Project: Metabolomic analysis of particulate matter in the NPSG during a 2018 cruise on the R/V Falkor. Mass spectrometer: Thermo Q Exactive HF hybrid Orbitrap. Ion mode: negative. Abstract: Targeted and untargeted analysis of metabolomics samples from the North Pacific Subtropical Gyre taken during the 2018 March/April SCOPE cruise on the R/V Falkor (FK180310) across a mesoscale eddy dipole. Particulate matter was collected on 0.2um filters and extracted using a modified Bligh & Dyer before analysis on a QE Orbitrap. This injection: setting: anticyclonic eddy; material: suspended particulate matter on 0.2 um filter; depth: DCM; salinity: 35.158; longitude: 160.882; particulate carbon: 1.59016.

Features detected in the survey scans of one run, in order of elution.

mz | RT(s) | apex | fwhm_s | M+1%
270.917 | 1219 | 2.7e5 | 20 | -
61.036 | 1219 | 2.3e5 | 29 | -
288.920 | 1219 | 2.1e5 | 34 | -
157.015 | 1219 | 1.8e5 | 21 | -
74.961 | 1220 | 6.8e5 | 53 | -
621.794 | 1220 | 4.4e5 | 6 | -
108.006 | 1220 | 2.6e5 | 26 | -
190.073 | 1220 | 1.8e5 | 15 | -
357.885 | 1221 | 4.9e5 | 22 | -
102.989 | 1221 | 2.0e5 | 8 | -
174.066 | 1221 | 1.1e5 | 10 | -
95.024 | 1222 | 6.8e5 | 8 | -
86.024 | 1222 | 6.7e5 | 12 | -
110.035 | 1222 | 6.0e5 | 4 | -
111.019 | 1222 | 4.1e5 | 7 | -
177.078 | 1222 | 3.6e5 | 22 | -
150.030 | 1222 | 3.5e5 | 18 | -
146.035 | 1222 | 3.4e5 | 4 | -
99.019 | 1222 | 3.4e5 | 6 | -
152.046 | 1222 | 3.1e5 | 14 | -
113.035 | 1222 | 2.9e5 | 7 | -
140.046 | 1222 | 2.9e5 | 5 | -
114.019 | 1222 | 2.9e5 | 24 | -
198.078 | 1222 | 2.7e5 | 28 | -
123.019 | 1222 | 2.5e5 | 4 | -
498.820 | 1222 | 2.4e5 | 34 | -
323.899 | 1222 | 2.1e5 | 25 | -
390.372 | 1223 | 5.3e5 | 24 | -
314.917 | 1223 | 3.0e5 | 69 | -
353.896 | 1223 | 2.7e5 | 47 | -
202.073 | 1223 | 2.6e5 | 21 | -
599.833 | 1223 | 2.2e5 | 12 | -
564.793 | 1223 | 1.6e5 | 8 | -
576.802 | 1224 | 2.6e5 | 10 | -
325.904 | 1224 | 2.3e5 | 11 | -
258.943 | 1224 | 1.7e5 | 11 | -
363.895 | 1224 | 1.7e5 | 4 | -
89.013 | 1225 | 1.8e5 | 18 | -
93.008 | 1226 | 4.1e5 | 15 | -
60.869 | 1227 | 6.1e5 | 13 | -
118.951 | 1227 | 3.8e5 | 35 | -
158.943 | 1227 | 2.4e5 | 18 | -
164.046 | 1227 | 2.3e5 | 15 | -
120.019 | 1227 | 2.2e5 | 12 | -
622.795 | 1227 | 1.5e5 | 10 | -
288.888 | 1228 | 4.5e5 | 49 | -
90.009 | 1228 | 3.9e5 | 6 | -
133.040 | 1228 | 3.0e5 | 31 | -
284.407 | 1229 | 3.1e5 | 17 | -
100.039 | 1229 | 2.0e5 | 8 | -
396.862 | 1229 | 1.9e5 | 20 | -
96.008 | 1230 | 3.6e5 | 21 | -
84.008 | 1230 | 1.9e5 | 13 | -
239.929 | 1230 | 1.7e5 | 6 | -
110.043 | 1230 | 1.5e5 | 5 | -
218.950 | 1231 | 1.9e5 | 9 | -
588.839 | 1231 | 1.5e5 | 7 | -
237.932 | 1232 | 2.2e5 | 22 | -
800.770 | 1232 | 2.2e5 | 4 | -
621.793 | 1233 | 5.3e5 | 6 | -
61.009 | 1233 | 1.8e5 | 7 | -
199.955 | 1233 | 1.4e5 | 10 | -
410.368 | 1234 | 5.9e5 | 42 | -
443.853 | 1234 | 3.0e5 | 34 | -
699.773 | 1234 | 2.9e5 | 28 | -
580.814 | 1234 | 2.4e5 | 13 | -
293.920 | 1234 | 1.5e5 | 7 | -
60.967 | 1235 | 6.6e5 | 6 | -
463.849 | 1235 | 4.7e5 | 26 | -
354.860 | 1235 | 3.7e5 | 12 | -
323.899 | 1235 | 3.1e5 | 5 | -
708.768 | 1235 | 2.3e5 | 24 | -
825.228 | 1235 | 1.9e5 | 12 | -
564.793 | 1235 | 1.7e5 | 8 | -
287.924 | 1235 | 1.7e5 | 6 | -
161.082 | 1235 | 1.5e5 | 28 | -
463.351 | 1235 | 4.0e5 | 31 | -
185.975 | 1235 | 1.9e5 | 7 | -
357.386 | 1236 | 5.9e5 | 43 | -
61.001 | 1236 | 5.4e5 | 5 | -
458.828 | 1236 | 5.1e5 | 37 | -
190.943 | 1236 | 4.7e5 | 84 | -
121.040 | 1236 | 4.7e5 | 14 | -
146.035 | 1236 | 2.7e5 | 8 | -
380.890 | 1236 | 2.4e5 | 11 | -
363.895 | 1236 | 2.2e5 | 18 | -
67.029 | 1236 | 1.9e5 | 13 | -
139.050 | 1236 | 1.8e5 | 13 | -
113.034 | 1236 | 1.8e5 | 10 | -
522.864 | 1236 | 1.7e5 | 18 | -
792.743 | 1236 | 1.7e5 | 8 | -
833.733 | 1236 | 1.6e5 | 11 | -
780.745 | 1237 | 3.9e5 | 29 | -
630.795 | 1237 | 3.3e5 | 12 | -
187.062 | 1237 | 3.2e5 | 9 | -
227.324 | 1237 | 2.8e5 | 21 | -
354.892 | 1237 | 2.6e5 | 42 | -
258.909 | 1237 | 2.5e5 | 36 | -
94.029 | 1237 | 2.4e5 | 12 | -
822.755 | 1237 | 2.1e5 | 5 | -
60.974 | 1237 | 2.0e5 | 7 | -
540.806 | 1237 | 1.9e5 | 12 | -
60.016 | 1237 | 1.3e5 | 5 | -
163.496 | 1237 | 1.1e5 | 8 | -
60.870 | 1238 | 6.1e5 | 4 | -
328.898 | 1238 | 1.6e5 | 7 | -
496.337 | 1239 | 5.2e5 | 39 | -
569.314 | 1239 | 2.8e5 | 29 | -
606.781 | 1239 | 2.1e5 | 5 | -
312.893 | 1239 | 2.0e5 | 13 | -
653.793 | 1239 | 1.9e5 | 21 | -
651.780 | 1239 | 1.8e5 | 4 | -
842.723 | 1239 | 1.7e5 | 4 | -
410.867 | 1241 | 5.0e5 | 53 | -
470.837 | 1241 | 4.4e5 | 27 | -
761.251 | 1241 | 2.5e5 | 20 | -
523.819 | 1242 | 4.2e5 | 16 | -
432.370 | 1242 | 2.7e5 | 4 | -
60.967 | 1243 | 5.8e5 | 4 | -
61.017 | 1243 | 5.4e5 | 4 | -
727.760 | 1243 | 3.2e5 | 24 | -
692.782 | 1243 | 1.8e5 | 7 | -
702.790 | 1243 | 1.8e5 | 9 | -
337.888 | 1244 | 4.2e5 | 46 | -
768.735 | 1244 | 2.7e5 | 11 | -
730.785 | 1244 | 2.2e5 | 10 | -
610.795 | 1244 | 1.5e5 | 7 | -
549.319 | 1244 | 4.2e5 | 18 | -
402.372 | 1244 | 2.2e5 | 5 | -
114.935 | 1245 | 2.7e5 | 41 | -
206.911 | 1245 | 2.0e5 | 7 | -
182.931 | 1246 | 4.8e5 | 42 | -
144.056 | 1246 | 2.3e5 | 9 | -
225.968 | 1246 | 2.3e5 | 21 | -
682.125 | 1246 | 2.3e5 | 6 | -
81.045 | 1247 | 6.7e5 | 5 | -
107.024 | 1247 | 6.7e5 | 4 | -
86.024 | 1247 | 6.6e5 | 12 | -
108.019 | 1247 | 6.6e5 | 4 | -
150.066 | 1247 | 6.1e5 | 4 | -
95.024 | 1247 | 5.6e5 | 4 | -
98.024 | 1247 | 5.2e5 | 4 | -
125.035 | 1247 | 4.8e5 | 6 | -
250.940 | 1247 | 4.1e5 | 12 | -
356.375 | 1247 | 4.1e5 | 12 | -
97.040 | 1247 | 3.7e5 | 10 | -
67.029 | 1247 | 3.5e5 | 4 | -
61.027 | 1247 | 3.4e5 | 67 | -
606.786 | 1247 | 2.7e5 | 15 | -
190.073 | 1247 | 2.5e5 | 29 | -
114.018 | 1247 | 2.4e5 | 23 | -
564.795 | 1247 | 2.3e5 | 12 | -
101.034 | 1247 | 2.2e5 | 45 | -
164.046 | 1247 | 2.1e5 | 8 | -
388.888 | 1247 | 1.6e5 | 8 | -
130.040 | 1248 | 5.7e5 | 11 | -
124.051 | 1248 | 5.5e5 | 6 | -
111.055 | 1248 | 4.5e5 | 16 | -
152.046 | 1248 | 3.4e5 | 8 | -
137.035 | 1248 | 3.2e5 | 27 | -
147.067 | 1248 | 3.1e5 | 37 | -
187.062 | 1248 | 2.2e5 | 4 | -
524.869 | 1248 | 2.2e5 | 14 | -
492.836 | 1248 | 1.9e5 | 13 | -
134.972 | 1248 | 1.6e5 | 9 | -
293.920 | 1248 | 1.6e5 | 5 | -
496.837 | 1249 | 4.2e5 | 77 | -
646.791 | 1249 | 3.8e5 | 4 | -
376.882 | 1249 | 3.4e5 | 57 | -
312.893 | 1249 | 2.6e5 | 27 | -
242.945 | 1249 | 2.1e5 | 19 | -
833.721 | 1249 | 1.9e5 | 9 | -
576.822 | 1249 | 1.7e5 | 9 | -
116.958 | 1250 | 5.1e5 | 53 | -
312.876 | 1250 | 2.9e5 | 27 | -
569.314 | 1250 | 2.4e5 | 10 | -
811.762 | 1250 | 2.3e5 | 13 | -
618.811 | 1250 | 2.1e5 | 8 | -
450.842 | 1251 | 7.0e5 | 54 | -
556.806 | 1251 | 6.0e5 | 42 | -
284.898 | 1251 | 3.9e5 | 51 | -
768.737 | 1251 | 3.2e5 | 4 | -
439.855 | 1251 | 2.9e5 | 18 | -
821.720 | 1251 | 2.8e5 | 34 | -
621.287 | 1251 | 2.6e5 | 7 | -
432.370 | 1251 | 2.6e5 | 4 | 69
139.993 | 1251 | 2.4e5 | 10 | -
738.113 | 1251 | 2.4e5 | 4 | -
789.779 | 1251 | 2.3e5 | 17 | -
61.009 | 1251 | 1.8e5 | 9 | -
681.753 | 1251 | 1.8e5 | 7 | -
89.023 | 1251 | 1.8e5 | 23 | -
387.879 | 1251 | 1.5e5 | 4 | -
832.713 | 1252 | 5.9e5 | 9 | -
825.229 | 1252 | 3.1e5 | 12 | -
701.750 | 1252 | 2.8e5 | 6 | -
664.308 | 1252 | 2.1e5 | 18 | -
527.831 | 1252 | 1.9e5 | 5 | -
160.949 | 1252 | 6.9e5 | 27 | -
683.776 | 1252 | 4.1e5 | 5 | -
